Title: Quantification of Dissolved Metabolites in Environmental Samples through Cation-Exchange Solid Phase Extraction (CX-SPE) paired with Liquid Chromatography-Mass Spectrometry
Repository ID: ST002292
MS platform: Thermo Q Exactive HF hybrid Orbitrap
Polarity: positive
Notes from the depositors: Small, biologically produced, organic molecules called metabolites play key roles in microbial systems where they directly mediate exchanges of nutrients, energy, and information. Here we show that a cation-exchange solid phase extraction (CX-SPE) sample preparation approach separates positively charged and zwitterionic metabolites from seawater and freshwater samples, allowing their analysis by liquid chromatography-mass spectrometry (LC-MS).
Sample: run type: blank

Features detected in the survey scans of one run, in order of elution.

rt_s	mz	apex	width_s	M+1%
26	382.201	1.9e4	11	-
26	255.207	1.6e4	22	-
26	152.071	1.6e4	12	-
27	405.054	6.7e4	321	-
27	214.127	4.6e4	92	-
27	246.243	4.0e4	89	-
27	239.149	2.4e4	64	-
27	227.401	2.1e4	8	-
27	251.223	1.6e4	9	-
28	111.067	8.9e4	150	-
28	249.124	3.4e4	26	-
28	218.211	1.7e4	11	-
29	105.045	1.0e5	6	-
29	150.113	2.2e4	60	-
29	67.030	2.2e4	8	-
29	245.113	1.9e4	18	-
31	182.191	1.8e4	13	-
31	61.062	1.7e4	8	-
32	412.390	4.0e4	80	-
32	180.102	3.0e4	81	-
32	179.118	2.3e4	61	-
32	506.040	2.3e4	59	-
32	131.082	2.1e4	7	-
32	76.076	1.9e4	9	-
32	220.170	1.9e4	15	-
32	182.118	1.6e4	8	-
32	251.985	1.6e4	10	-
33	135.102	2.9e4	42	-
33	398.994	1.8e4	35	-
34	319.055	2.7e4	27	-
34	170.129	2.1e4	8	-
34	198.113	1.7e4	25	-
35	80.949	3.8e4	92	-
36	161.096	2.2e4	29	-
36	258.243	1.8e4	18	-
37	227.393	2.2e4	5	-
37	261.160	1.7e4	7	-
38	126.077	2.9e4	18	-
38	452.322	1.9e4	9	-
38	138.055	1.9e4	9	-
38	177.114	1.8e4	12	-
38	180.109	1.8e4	11	-
38	416.374	1.8e4	17	-
38	209.129	1.7e4	10	-
38	289.176	1.7e4	8	-
38	82.946	1.7e4	7	-
38	304.176	1.6e4	15	-
39	150.092	2.6e4	59	-
39	140.071	2.0e4	12	-
39	119.086	1.7e4	10	-
39	314.180	1.7e4	9	-
40	79.042	3.0e4	75	-
40	590.064	2.5e4	6	-
40	550.711	2.3e4	6	-
40	228.215	1.9e4	13	-
40	218.212	1.9e4	10	-
40	283.166	1.9e4	7	-
40	67.030	1.7e4	25	-
40	157.134	1.6e4	13	-
40	115.076	1.6e4	14	-
41	141.114	2.2e4	46	-
41	140.144	1.9e4	11	-
41	170.129	1.8e4	6	-
42	158.118	2.1e4	14	-
42	246.134	2.1e4	9	-
42	108.056	1.8e4	11	-
42	61.062	1.8e4	15	-
42	121.076	1.6e4	9	-
42	155.082	1.6e4	10	-
44	236.082	2.9e4	70	-
44	217.108	2.3e4	51	-
44	179.036	2.3e4	26	-
44	226.211	2.1e4	7	-
44	131.082	1.9e4	11	-
44	89.060	1.7e4	18	-
44	115.095	1.5e4	7	-
45	251.055	2.5e4	54	-
45	164.107	2.4e4	74	-
45	194.129	2.0e4	40	-
45	227.383	1.8e4	6	-
45	216.067	1.7e4	7	-
46	229.119	3.9e4	79	-
46	93.035	2.8e4	75	-
46	170.118	2.7e4	55	-
46	281.150	2.1e4	37	-
46	371.328	2.0e4	16	-
46	245.113	1.8e4	14	-
46	504.125	1.7e4	12	-
47	461.139	3.7e4	38	-
47	475.298	2.7e4	78	-
47	422.203	2.5e4	15	-
47	318.301	2.4e4	27	-
47	151.033	1.9e4	11	-
47	105.070	1.8e4	10	-
47	240.233	1.7e4	19	-
47	416.215	1.7e4	5	-
47	156.139	1.6e4	10	-
47	212.165	1.5e4	7	-
48	252.049	2.7e4	75	-
48	182.118	1.9e4	15	-
48	182.190	1.8e4	8	-
48	352.260	1.7e4	8	-
48	251.985	1.6e4	12	-
50	280.170	2.4e4	25	-
50	663.454	2.2e4	27	-
50	167.118	2.0e4	13	-
50	273.254	2.0e4	8	-
50	308.197	1.9e4	23	-
50	416.374	1.7e4	5	-
51	105.045	1.1e5	10	-
51	292.015	4.7e4	88	-
51	179.064	3.8e4	82	-
51	208.170	2.8e4	42	-
51	251.223	1.5e4	5	-
52	328.203	1.6e4	9	-
53	438.180	3.0e4	79	-
53	154.087	1.7e4	8	-
54	420.121	7.7e4	79	-
54	445.384	4.7e4	86	-
54	244.118	2.2e4	7	-
54	115.076	1.9e4	7	-
54	256.264	1.8e4	7	-
54	410.375	1.7e4	10	-
54	127.051	1.6e4	11	-
54	331.187	1.5e4	12	-
55	339.622	8.2e4	69	-
55	166.975	8.1e4	84	-
55	456.028	7.2e4	74	-
55	503.125	5.9e4	64	-
55	164.007	4.8e4	76	-
55	458.025	3.8e4	46	-
55	512.504	2.9e4	44	-
55	372.962	2.9e4	55	-
55	315.301	2.7e4	77	-
55	399.972	2.6e4	68	-
55	220.134	2.4e4	58	-
55	406.057	2.2e4	12	-
55	128.071	2.0e4	27	-
55	132.056	1.8e4	17	-
55	152.071	1.7e4	23	-
55	289.176	1.7e4	9	-
56	251.991	4.7e4	62	-
56	396.169	3.4e4	65	-
56	261.160	2.1e4	15	-
56	255.207	2.1e4	7	-
56	258.243	2.0e4	11	-
56	657.256	1.9e4	7	-
56	209.129	1.9e4	16	-
56	149.060	1.8e4	9	-
56	164.118	1.7e4	6	-
57	399.347	2.8e4	34	-
57	175.098	2.4e4	74	-
57	179.036	2.1e4	18	-
57	88.022	2.0e4	39	-
57	401.349	1.6e4	4	-
57	294.134	1.6e4	10	-
57	234.186	1.6e4	16	-
58	578.275	3.9e4	81	-
58	139.098	2.8e4	70	-
58	484.058	2.6e4	36	-
58	300.195	2.1e4	11	-
59	370.963	5.1e4	84	-
59	474.145	3.7e4	38	-
60	445.667	2.7e4	26	-
60	215.103	2.6e4	29	-
60	410.184	2.2e4	30	-
60	210.185	1.7e4	8	-
60	134.097	5.5e4	10	-
60	120.056	5.4e4	9	-
60	120.081	4.6e4	20	-
60	150.128	2.7e4	61	-
60	220.170	2.6e4	30	-
60	141.066	2.0e4	7	-
61	105.045	1.1e5	4	-
61	96.056	7.8e4	19	-
61	656.254	6.3e4	87	-
61	223.977	5.0e4	91	-
61	144.081	4.1e4	10	-
61	126.078	4.0e4	11	-
61	106.066	3.5e4	20	-
61	226.054	3.1e4	24	-
61	211.294	3.0e4	79	-
61	550.710	2.9e4	15	-
61	105.070	2.5e4	9	-
61	140.144	2.4e4	26	-
61	207.124	2.2e4	34	-
61	137.082	2.1e4	49	-
61	121.076	1.9e4	14	-
61	164.137	1.9e4	7	-
61	416.373	1.7e4	8	-
61	286.202	1.5e4	13	-
62	302.306	3.7e4	81	-
62	288.145	2.1e4	46	-
62	369.135	2.1e4	7	-
62	277.155	1.9e4	34	-
63	355.935	4.1e4	78	-
63	177.114	2.0e4	7	-
63	131.118	1.8e4	24	-
63	120.066	1.7e4	7	-
63	337.185	1.6e4	6	-
